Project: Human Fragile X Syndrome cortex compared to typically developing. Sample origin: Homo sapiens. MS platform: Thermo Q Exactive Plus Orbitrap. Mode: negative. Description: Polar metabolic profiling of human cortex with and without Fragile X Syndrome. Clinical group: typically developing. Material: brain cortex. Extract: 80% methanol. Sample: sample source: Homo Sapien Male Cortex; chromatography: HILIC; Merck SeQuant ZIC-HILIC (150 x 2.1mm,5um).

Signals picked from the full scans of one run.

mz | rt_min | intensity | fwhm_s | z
145.051 | 7.04 | 1.7e5 | 6 | -
228.099 | 7.04 | 1.6e5 | 15 | 1
332.016 | 7.04 | 1.5e5 | 14 | -
586.180 | 7.04 | 1.4e5 | 11 | -
84.044 | 7.04 | 1.4e5 | 17 | -
300.040 | 7.04 | 1.1e5 | 32 | -
410.990 | 7.04 | 8.2e4 | 13 | 1
302.136 | 7.04 | 7.0e4 | 26 | -
400.100 | 7.04 | 6.8e4 | 14 | -
254.039 | 7.04 | 6.8e4 | 16 | -
304.981 | 7.04 | 6.1e4 | 14 | -
220.046 | 7.04 | 5.7e4 | 26 | -
232.028 | 7.04 | 5.1e4 | 19 | -
187.037 | 7.04 | 4.9e4 | 13 | -
96.008 | 7.04 | 4.7e4 | 10 | -
432.009 | 7.04 | 4.5e4 | 11 | -
315.002 | 7.04 | 4.1e4 | 16 | -
161.038 | 7.04 | 3.7e4 | 14 | -
413.999 | 7.04 | 3.5e4 | 16 | -
351.074 | 7.05 | 1.3e5 | 19 | 1
339.110 | 7.05 | 1.1e5 | 23 | -
237.024 | 7.05 | 7.7e4 | 14 | -
296.991 | 7.05 | 4.7e4 | 10 | -
299.136 | 7.05 | 4.5e4 | 13 | -
340.122 | 7.05 | 3.9e4 | 7 | -
380.137 | 7.05 | 3.6e4 | 18 | -
545.232 | 7.05 | 3.5e4 | 14 | -
101.023 | 7.07 | 3.6e5 | 17 | -
264.077 | 7.07 | 3.2e5 | 12 | 1
310.119 | 7.07 | 2.5e5 | 11 | -
286.971 | 7.07 | 1.5e5 | 13 | -
89.020 | 7.07 | 1.2e5 | 10 | -
119.034 | 7.07 | 8.2e4 | 24 | -
446.098 | 7.07 | 6.7e4 | 16 | 1
219.031 | 7.07 | 6.6e4 | 13 | -
246.117 | 7.07 | 6.3e4 | 29 | -
177.057 | 7.07 | 6.0e4 | 19 | -
258.110 | 7.07 | 4.9e4 | 13 | -
237.088 | 7.07 | 4.3e4 | 16 | -
378.128 | 7.07 | 4.0e4 | 15 | -
359.158 | 7.07 | 3.8e4 | 18 | -
89.027 | 7.07 | 3.7e4 | 7 | -
402.160 | 7.07 | 1.4e5 | 16 | -
258.056 | 7.07 | 6.8e4 | 23 | -
396.010 | 7.07 | 6.4e4 | 17 | 1
414.071 | 7.07 | 5.2e4 | 15 | -
392.979 | 7.07 | 3.9e4 | 18 | -
249.079 | 7.07 | 3.5e4 | 16 | -
202.083 | 7.09 | 1.3e5 | 23 | -
544.229 | 7.09 | 1.1e5 | 14 | -
144.066 | 7.09 | 7.0e4 | 20 | -
106.021 | 7.09 | 6.4e4 | 17 | -
219.013 | 7.09 | 5.7e4 | 11 | -
203.051 | 7.09 | 5.5e4 | 23 | -
206.086 | 7.09 | 5.2e4 | 19 | -
425.101 | 7.09 | 4.2e4 | 13 | -
133.991 | 7.09 | 4.1e4 | 9 | -
277.087 | 7.09 | 3.9e4 | 11 | -
341.172 | 7.11 | 3.7e5 | 14 | 1
246.110 | 7.11 | 3.1e5 | 19 | -
241.094 | 7.11 | 2.8e5 | 20 | -
256.059 | 7.11 | 1.9e5 | 28 | -
177.040 | 7.11 | 1.8e5 | 20 | -
199.108 | 7.11 | 1.1e5 | 13 | -
282.121 | 7.11 | 8.8e4 | 18 | 1
443.122 | 7.11 | 7.7e4 | 9 | 1
251.115 | 7.11 | 7.5e4 | 11 | -
193.017 | 7.11 | 7.4e4 | 19 | -
161.056 | 7.11 | 7.4e4 | 19 | -
486.125 | 7.11 | 7.1e4 | 12 | 1
128.009 | 7.11 | 7.1e4 | 19 | -
132.066 | 7.11 | 7.1e4 | 14 | -
146.081 | 7.11 | 6.7e4 | 22 | -
406.902 | 7.11 | 5.9e4 | 19 | -
223.047 | 7.11 | 4.7e4 | 17 | -
174.954 | 7.11 | 4.2e4 | 24 | -
543.169 | 7.11 | 4.2e4 | 13 | 1
124.039 | 7.11 | 4.1e4 | 45 | -
159.076 | 7.11 | 3.7e4 | 10 | -
87.007 | 7.14 | 2.1e5 | 39 | -
134.046 | 7.14 | 1.2e5 | 33 | -
443.135 | 7.14 | 9.4e4 | 12 | -
187.061 | 7.14 | 5.3e4 | 9 | -
176.075 | 7.14 | 5.0e4 | 23 | -
118.050 | 7.14 | 4.8e4 | 14 | -
385.110 | 7.14 | 4.3e4 | 16 | -
195.050 | 7.14 | 4.1e4 | 29 | -
103.998 | 7.14 | 3.8e4 | 52 | -
190.072 | 7.16 | 8.3e4 | 22 | -
204.033 | 7.16 | 7.5e4 | 17 | -
173.042 | 7.16 | 6.1e4 | 14 | -
369.120 | 7.16 | 4.4e4 | 12 | -
304.080 | 7.16 | 4.2e4 | 13 | -
242.097 | 7.16 | 3.6e4 | 13 | -
263.077 | 7.17 | 4.4e4 | 21 | -
586.171 | 7.17 | 3.8e4 | 6 | -
392.168 | 7.19 | 4.3e4 | 20 | -
363.154 | 7.19 | 4.0e4 | 13 | -
242.115 | 7.19 | 1.5e5 | 23 | -
396.162 | 7.19 | 5.5e4 | 19 | -
135.032 | 7.21 | 1.1e5 | 6 | -
173.957 | 7.21 | 4.9e4 | 40 | -
88.003 | 7.21 | 3.7e4 | 23 | -
167.057 | 7.21 | 3.6e4 | 45 | -
132.056 | 7.23 | 3.5e5 | 6 | -
83.024 | 7.23 | 3.2e5 | 6 | -
145.051 | 7.23 | 2.9e5 | 6 | -
294.088 | 7.23 | 1.9e5 | 13 | -
91.029 | 7.23 | 1.9e5 | 6 | -
132.029 | 7.23 | 1.5e5 | 19 | -
92.024 | 7.23 | 1.5e5 | 6 | -
157.051 | 7.23 | 1.5e5 | 6 | -
222.098 | 7.23 | 1.5e5 | 19 | -
163.061 | 7.23 | 1.4e5 | 6 | -
131.034 | 7.23 | 1.2e5 | 14 | -
133.051 | 7.23 | 9.3e4 | 6 | -
123.055 | 7.23 | 9.1e4 | 10 | -
150.066 | 7.23 | 9.1e4 | 9 | -
81.044 | 7.23 | 9.0e4 | 10 | -
283.078 | 7.23 | 8.7e4 | 30 | -
82.040 | 7.23 | 8.5e4 | 10 | -
175.061 | 7.23 | 7.8e4 | 25 | -
114.018 | 7.23 | 6.7e4 | 16 | -
225.089 | 7.23 | 3.5e4 | 4 | -
74.992 | 7.26 | 9.4e4 | 75 | -
143.107 | 7.28 | 2.6e5 | 111 | -
205.028 | 7.28 | 1.9e5 | 20 | -
696.145 | 7.28 | 8.7e4 | 29 | -
172.080 | 7.28 | 4.3e4 | 19 | -
141.016 | 7.28 | 3.5e4 | 10 | -
356.120 | 7.31 | 2.4e5 | 13 | -
89.020 | 7.31 | 8.7e4 | 13 | -
173.092 | 7.31 | 4.0e4 | 16 | -
316.981 | 7.33 | 1.8e5 | 19 | -
201.088 | 7.33 | 1.2e5 | 32 | -
367.126 | 7.33 | 6.7e4 | 22 | -
258.921 | 7.33 | 5.3e4 | 43 | -
293.050 | 7.33 | 4.4e4 | 10 | -
100.984 | 7.33 | 3.8e4 | 43 | -
75.007 | 7.35 | 3.7e5 | 22 | -
164.038 | 7.35 | 9.9e4 | 23 | -
331.556 | 7.35 | 4.8e4 | 16 | -
199.054 | 7.35 | 3.6e4 | 19 | -
121.028 | 7.38 | 3.0e5 | 63 | 1
277.032 | 7.38 | 1.6e5 | 20 | 1
665.122 | 7.38 | 1.1e5 | 20 | -
293.069 | 7.38 | 6.0e4 | 20 | -
278.057 | 7.38 | 5.8e4 | 12 | 1
94.029 | 7.38 | 3.8e4 | 13 | -
253.093 | 7.38 | 3.8e4 | 29 | -
279.053 | 7.40 | 2.7e5 | 12 | 1
327.057 | 7.40 | 1.7e5 | 16 | 1
145.051 | 7.40 | 1.2e5 | 16 | -
121.051 | 7.40 | 7.6e4 | 17 | -
92.024 | 7.40 | 5.6e4 | 9 | -
134.035 | 7.40 | 5.1e4 | 16 | -
172.062 | 7.40 | 4.9e4 | 6 | -
194.939 | 7.40 | 3.8e4 | 16 | -
110.035 | 7.40 | 3.5e4 | 13 | -
315.094 | 7.43 | 5.0e4 | 14 | -
332.125 | 7.43 | 4.5e4 | 21 | -
93.016 | 7.43 | 4.4e4 | 97 | -
103.058 | 7.43 | 4.2e4 | 35 | -
277.104 | 7.43 | 3.9e4 | 29 | -
334.992 | 7.43 | 1.3e5 | 19 | 1
303.058 | 7.45 | 3.7e5 | 13 | 1
572.081 | 7.45 | 3.5e5 | 20 | 1
378.098 | 7.45 | 2.8e5 | 22 | 1
133.013 | 7.45 | 1.2e5 | 12 | -
238.007 | 7.45 | 1.1e5 | 18 | -
135.033 | 7.45 | 9.6e4 | 22 | -
89.020 | 7.45 | 9.4e4 | 10 | -
77.968 | 7.45 | 6.9e4 | 154 | -
287.052 | 7.45 | 6.2e4 | 17 | -
315.985 | 7.45 | 5.6e4 | 17 | -
322.083 | 7.46 | 3.0e5 | 14 | -
283.030 | 7.46 | 7.2e4 | 20 | -
325.040 | 7.48 | 6.8e4 | 11 | -
107.024 | 7.48 | 5.5e4 | 13 | -
168.017 | 7.50 | 2.9e5 | 19 | -
166.950 | 7.50 | 3.8e4 | 6 | -
358.036 | 7.50 | 3.7e4 | 13 | -
367.105 | 7.50 | 2.0e5 | 13 | 1
366.109 | 7.50 | 5.5e4 | 14 | -
129.018 | 7.52 | 2.9e5 | 7 | -
152.995 | 7.52 | 2.2e5 | 16 | -
164.115 | 7.52 | 4.1e4 | 45 | -
267.025 | 7.53 | 1.0e5 | 16 | 1
359.048 | 7.53 | 7.2e4 | 16 | -
189.002 | 7.55 | 3.3e5 | 17 | -
158.045 | 7.55 | 1.5e5 | 15 | -
435.054 | 7.55 | 1.0e5 | 13 | 1
124.014 | 7.55 | 9.2e4 | 17 | -
361.007 | 7.55 | 8.5e4 | 22 | 1
90.970 | 7.55 | 8.4e4 | 63 | -
166.012 | 7.55 | 8.3e4 | 20 | -
207.000 | 7.55 | 5.5e4 | 16 | -
124.039 | 7.55 | 5.2e4 | 33 | -
263.071 | 7.55 | 4.6e4 | 15 | -
137.986 | 7.55 | 3.9e4 | 15 | -
213.143 | 7.55 | 3.5e4 | 27 | -
357.032 | 7.55 | 2.6e5 | 13 | -
201.113 | 7.57 | 3.6e4 | 9 | -
211.001 | 7.60 | 1.7e5 | 15 | -
420.083 | 7.60 | 1.5e5 | 13 | 1
135.044 | 7.60 | 4.5e4 | 22 | -
163.024 | 7.60 | 3.6e4 | 13 | -
397.116 | 7.60 | 9.1e4 | 13 | 1
307.067 | 7.60 | 5.0e4 | 12 | -
129.018 | 7.62 | 3.7e5 | 14 | 1
133.013 | 7.62 | 2.6e5 | 15 | -
320.092 | 7.62 | 1.4e5 | 20 | 1
140.071 | 7.62 | 9.6e4 | 88 | -
333.069 | 7.62 | 7.7e4 | 14 | -
199.001 | 7.62 | 6.0e4 | 13 | -
371.082 | 7.62 | 5.5e4 | 10 | -
444.082 | 7.62 | 4.5e4 | 9 | -
186.114 | 7.62 | 3.7e4 | 45 | -
353.090 | 7.62 | 1.5e5 | 16 | 1
121.028 | 7.64 | 3.1e5 | 15 | -
120.011 | 7.64 | 3.1e5 | 13 | -
324.099 | 7.64 | 2.5e5 | 16 | -
368.125 | 7.64 | 1.7e5 | 12 | -
84.044 | 7.64 | 1.2e5 | 17 | -
177.040 | 7.64 | 8.6e4 | 15 | -
103.002 | 7.64 | 7.7e4 | 16 | -
162.022 | 7.64 | 7.0e4 | 13 | -
150.066 | 7.64 | 6.6e4 | 14 | -
175.013 | 7.64 | 4.3e4 | 9 | -
110.975 | 7.64 | 4.0e4 | 19 | -
141.993 | 7.64 | 4.0e4 | 10 | -
352.094 | 7.64 | 3.9e4 | 16 | -
116.927 | 7.64 | 3.7e4 | 6 | -
93.016 | 7.64 | 3.6e4 | 13 | -
86.023 | 7.64 | 3.5e4 | 25 | -
363.074 | 7.65 | 5.7e4 | 12 | 1
268.105 | 7.65 | 4.3e4 | 26 | -
109.039 | 7.67 | 2.7e5 | 7 | -
132.056 | 7.67 | 2.5e5 | 12 | -
145.051 | 7.67 | 2.1e5 | 6 | -
83.024 | 7.67 | 1.5e5 | 12 | -
148.051 | 7.67 | 1.3e5 | 6 | -
302.092 | 7.67 | 1.1e5 | 7 | 1
171.067 | 7.67 | 1.1e5 | 13 | -
120.056 | 7.67 | 9.7e4 | 12 | -
157.051 | 7.67 | 9.6e4 | 4 | -
133.051 | 7.67 | 9.0e4 | 4 | -
122.035 | 7.67 | 8.9e4 | 6 | -
434.134 | 7.67 | 8.0e4 | 8 | 1
462.129 | 7.67 | 7.9e4 | 9 | 1
186.078 | 7.67 | 7.6e4 | 12 | -
92.024 | 7.67 | 7.3e4 | 6 | -
175.062 | 7.67 | 7.0e4 | 10 | -
93.008 | 7.67 | 6.4e4 | 6 | -
162.066 | 7.67 | 6.3e4 | 6 | -
362.027 | 7.67 | 6.1e4 | 23 | -
124.050 | 7.67 | 5.7e4 | 6 | -
81.044 | 7.67 | 5.3e4 | 7 | -
107.024 | 7.67 | 5.1e4 | 12 | -
110.035 | 7.67 | 5.0e4 | 10 | -
298.947 | 7.67 | 4.7e4 | 15 | -
190.072 | 7.67 | 4.0e4 | 7 | -
243.034 | 7.67 | 3.7e4 | 10 | -
296.952 | 7.67 | 9.9e4 | 16 | -
476.127 | 7.67 | 3.5e4 | 13 | -
203.053 | 7.69 | 3.6e5 | 13 | -
87.007 | 7.69 | 2.2e5 | 33 | -
163.060 | 7.69 | 1.8e5 | 20 | -
219.027 | 7.69 | 5.0e4 | 12 | -
273.121 | 7.69 | 4.4e4 | 16 | -
145.086 | 7.69 | 4.4e4 | 134 | -
363.023 | 7.70 | 1.9e5 | 24 | -
239.115 | 7.70 | 1.0e5 | 13 | 1
230.067 | 7.72 | 3.8e5 | 22 | 1
279.048 | 7.72 | 6.8e4 | 14 | -
243.046 | 7.72 | 5.8e4 | 9 | -
89.014 | 7.72 | 4.9e4 | 16 | -
212.056 | 7.72 | 4.1e4 | 17 | -
442.120 | 7.72 | 3.5e4 | 23 | -
221.051 | 7.72 | 6.3e4 | 12 | -
344.110 | 7.72 | 4.1e4 | 16 | -
119.034 | 7.74 | 3.9e5 | 7 | -
99.007 | 7.74 | 3.6e5 | 9 | -
170.832 | 7.74 | 1.7e5 | 20 | -
257.819 | 7.74 | 1.4e5 | 7 | -
255.822 | 7.74 | 1.4e5 | 7 | -
168.835 | 7.74 | 1.1e5 | 19 | -
259.816 | 7.74 | 7.9e4 | 5 | -
223.028 | 7.74 | 5.1e4 | 24 | -
239.030 | 7.75 | 7.5e4 | 9 | -
181.062 | 7.77 | 7.1e4 | 10 | -
219.052 | 7.77 | 6.0e4 | 7 | -
121.051 | 7.77 | 5.4e4 | 12 | -
82.040 | 7.77 | 5.1e4 | 17 | -
295.026 | 7.77 | 3.7e4 | 10 | -
261.012 | 7.77 | 3.5e4 | 6 | -
111.008 | 7.79 | 2.2e5 | 10 | -
245.125 | 7.79 | 1.3e5 | 17 | -
189.131 | 7.79 | 3.9e4 | 19 | -
354.109 | 7.81 | 2.8e5 | 13 | -
171.077 | 7.81 | 1.3e5 | 19 | -
172.829 | 7.81 | 8.9e4 | 19 | -
286.049 | 7.81 | 5.1e4 | 11 | -
326.065 | 7.84 | 2.5e5 | 11 | 1
71.012 | 7.84 | 2.2e5 | 33 | -
134.894 | 7.84 | 1.4e5 | 26 | -
360.087 | 7.84 | 1.3e5 | 19 | -
213.088 | 7.84 | 8.4e4 | 27 | -
279.089 | 7.84 | 4.0e4 | 25 | -
396.096 | 7.84 | 3.7e4 | 23 | -
92.927 | 7.86 | 1.9e5 | 21 | -
498.164 | 7.86 | 1.9e5 | 13 | 1
284.049 | 7.86 | 1.6e5 | 14 | -
207.068 | 7.86 | 8.2e4 | 23 | -
185.012 | 7.86 | 7.7e4 | 23 | -
167.044 | 7.86 | 5.8e4 | 20 | -
245.055 | 7.86 | 4.1e4 | 11 | -
767.112 | 7.86 | 3.6e4 | 9 | -
125.035 | 7.86 | 3.5e4 | 6 | -
366.058 | 7.87 | 1.3e5 | 11 | 1
290.991 | 7.87 | 9.7e4 | 11 | -
328.062 | 7.87 | 9.2e4 | 10 | -
310.104 | 7.89 | 1.3e5 | 15 | -
191.055 | 7.89 | 1.0e5 | 22 | -
262.996 | 7.89 | 9.7e4 | 9 | -
381.085 | 7.89 | 8.8e4 | 26 | -
146.017 | 7.89 | 6.8e4 | 11 | -
232.924 | 7.89 | 6.4e4 | 23 | -
267.035 | 7.89 | 5.6e4 | 16 | -
176.009 | 7.89 | 4.6e4 | 9 | -
565.202 | 7.89 | 6.8e4 | 13 | -
497.168 | 7.89 | 5.6e4 | 13 | -
272.944 | 7.89 | 4.3e4 | 19 | -
227.067 | 7.89 | 4.2e4 | 12 | -
85.028 | 7.91 | 2.4e5 | 22 | -
220.048 | 7.91 | 2.1e5 | 13 | -
78.918 | 7.91 | 1.9e5 | 19 | -
170.045 | 7.91 | 1.6e5 | 13 | -
212.020 | 7.91 | 1.2e5 | 14 | -
210.931 | 7.91 | 7.9e4 | 26 | -
260.998 | 7.91 | 7.1e4 | 11 | -
270.946 | 7.91 | 6.2e4 | 17 | -
309.077 | 7.91 | 5.8e4 | 12 | -
412.073 | 7.91 | 4.4e4 | 13 | -
350.031 | 7.91 | 4.1e4 | 12 | -
259.094 | 7.91 | 3.5e4 | 17 | -
335.065 | 7.91 | 2.1e5 | 20 | -
245.078 | 7.91 | 5.9e4 | 14 | -
312.044 | 7.91 | 4.7e4 | 17 | -
80.915 | 7.93 | 2.2e5 | 20 | -
428.146 | 7.93 | 2.0e5 | 13 | -
161.056 | 7.93 | 1.9e5 | 32 | -
313.041 | 7.93 | 1.8e5 | 13 | -
159.065 | 7.93 | 1.7e5 | 27 | -
175.072 | 7.93 | 1.7e5 | 19 | -
288.993 | 7.93 | 1.1e5 | 13 | -
249.109 | 7.93 | 7.9e4 | 13 | -
458.141 | 7.93 | 6.3e4 | 11 | -
296.942 | 7.93 | 5.5e4 | 29 | -
245.056 | 7.93 | 4.6e4 | 9 | -
321.002 | 7.93 | 4.4e4 | 14 | -
231.110 | 7.93 | 3.8e4 | 13 | -
426.130 | 7.94 | 1.4e5 | 13 | -
364.136 | 7.94 | 1.2e5 | 10 | 1
390.022 | 7.94 | 3.5e4 | 16 | -
71.012 | 7.96 | 2.4e5 | 20 | -
78.958 | 7.96 | 2.4e5 | 11 | -
217.119 | 7.96 | 1.6e5 | 16 | -
206.030 | 7.96 | 1.0e5 | 36 | -
154.054 | 7.96 | 9.9e4 | 10 | -
259.105 | 7.96 | 9.6e4 | 17 | -
766.110 | 7.96 | 9.2e4 | 26 | -
246.056 | 7.96 | 8.7e4 | 23 | -
174.040 | 7.96 | 7.8e4 | 21 | -
359.194 | 7.96 | 5.0e4 | 21 | -
220.082 | 7.96 | 4.8e4 | 13 | -
526.159 | 7.96 | 4.2e4 | 13 | -
130.022 | 7.96 | 3.8e4 | 11 | -
228.064 | 7.96 | 1.1e5 | 15 | -
394.147 | 7.96 | 7.0e4 | 11 | 1
240.080 | 7.96 | 4.1e4 | 14 | -
277.058 | 7.96 | 3.7e4 | 14 | -
228.000 | 7.98 | 3.8e5 | 24 | -
308.116 | 7.98 | 2.8e5 | 10 | 1
149.044 | 7.98 | 2.3e5 | 19 | -
288.120 | 7.98 | 2.1e5 | 17 | -
229.997 | 7.98 | 1.4e5 | 20 | 1
261.055 | 7.98 | 1.4e5 | 12 | -
232.094 | 7.98 | 1.3e5 | 40 | -
293.082 | 7.98 | 1.3e5 | 20 | -
382.551 | 7.98 | 1.2e5 | 28 | 2
307.121 | 7.98 | 1.1e5 | 7 | -
328.125 | 7.98 | 9.8e4 | 9 | -
300.130 | 7.98 | 9.7e4 | 10 | -
391.018 | 7.98 | 8.8e4 | 17 | -
253.131 | 7.98 | 8.6e4 | 14 | 1
487.148 | 7.98 | 7.2e4 | 13 | -
319.004 | 7.98 | 5.3e4 | 14 | -
143.034 | 7.98 | 5.0e4 | 33 | -
244.023 | 7.98 | 3.8e4 | 9 | -
